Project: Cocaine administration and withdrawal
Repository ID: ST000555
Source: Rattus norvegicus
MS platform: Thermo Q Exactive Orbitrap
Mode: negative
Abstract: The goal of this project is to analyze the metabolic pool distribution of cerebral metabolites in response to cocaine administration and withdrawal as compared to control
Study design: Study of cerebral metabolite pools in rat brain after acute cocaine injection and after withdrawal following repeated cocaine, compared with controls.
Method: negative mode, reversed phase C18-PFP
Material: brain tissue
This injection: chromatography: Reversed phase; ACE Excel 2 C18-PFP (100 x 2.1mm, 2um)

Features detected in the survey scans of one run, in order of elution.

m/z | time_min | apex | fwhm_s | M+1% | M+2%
689.1 | 0.72 | 1.5e4 | 3 | - | -
526.3 | 0.72 | 6.7e3 | 2 | - | -
176.1 | 0.73 | 1.8e4 | 3 | - | -
110.1 | 0.73 | 1.0e4 | 3 | - | -
152.1 | 0.73 | 7.2e3 | 2 | - | -
699.6 | 0.73 | 6.8e3 | 2 | - | -
470.1 | 0.73 | 6.7e3 | 5 | - | -
538.9 | 0.73 | 5.8e3 | 3 | - | -
424.9 | 0.74 | 2.6e4 | 1 | - | -
940.9 | 0.74 | 2.1e4 | 2 | - | -
508.5 | 0.74 | 1.8e4 | 4 | - | -
876.7 | 0.74 | 1.5e4 | 3 | 79 | -
980.0 | 0.74 | 1.4e4 | 3 | - | -
111.3 | 0.74 | 1.3e4 | 3 | - | -
631.1 | 0.74 | 1.2e4 | 3 | - | -
766.5 | 0.74 | 8.5e3 | 2 | - | -
645.0 | 0.74 | 8.4e3 | 2 | - | -
434.3 | 0.74 | 7.8e3 | 3 | - | -
606.6 | 0.74 | 5.7e3 | 3 | - | -
804.6 | 0.74 | 5.2e3 | 2 | - | -
599.1 | 0.74 | 3.4e4 | 3 | - | -
355.1 | 0.74 | 2.6e4 | 3 | - | -
818.1 | 0.74 | 2.6e4 | 2 | - | -
609.0 | 0.74 | 2.4e4 | 2 | - | -
869.8 | 0.74 | 2.4e4 | 3 | 57 | -
702.0 | 0.74 | 2.2e4 | 2 | 35 | -
959.9 | 0.74 | 2.1e4 | 2 | - | -
973.1 | 0.74 | 1.6e4 | 2 | - | -
443.3 | 0.74 | 1.6e4 | 2 | - | -
993.1 | 0.74 | 1.4e4 | 3 | - | -
527.9 | 0.74 | 1.4e4 | 2 | - | -
987.2 | 0.74 | 1.3e4 | 2 | - | -
644.2 | 0.74 | 1.3e4 | 2 | - | -
523.2 | 0.74 | 1.2e4 | 3 | - | -
163.2 | 0.74 | 1.1e4 | 4 | - | -
529.1 | 0.74 | 1.0e4 | 3 | - | -
431.2 | 0.74 | 9.6e3 | 3 | - | -
805.2 | 0.74 | 8.3e3 | 3 | - | -
768.0 | 0.74 | 8.2e3 | 3 | 65 | -
820.2 | 0.74 | 7.4e3 | 3 | - | -
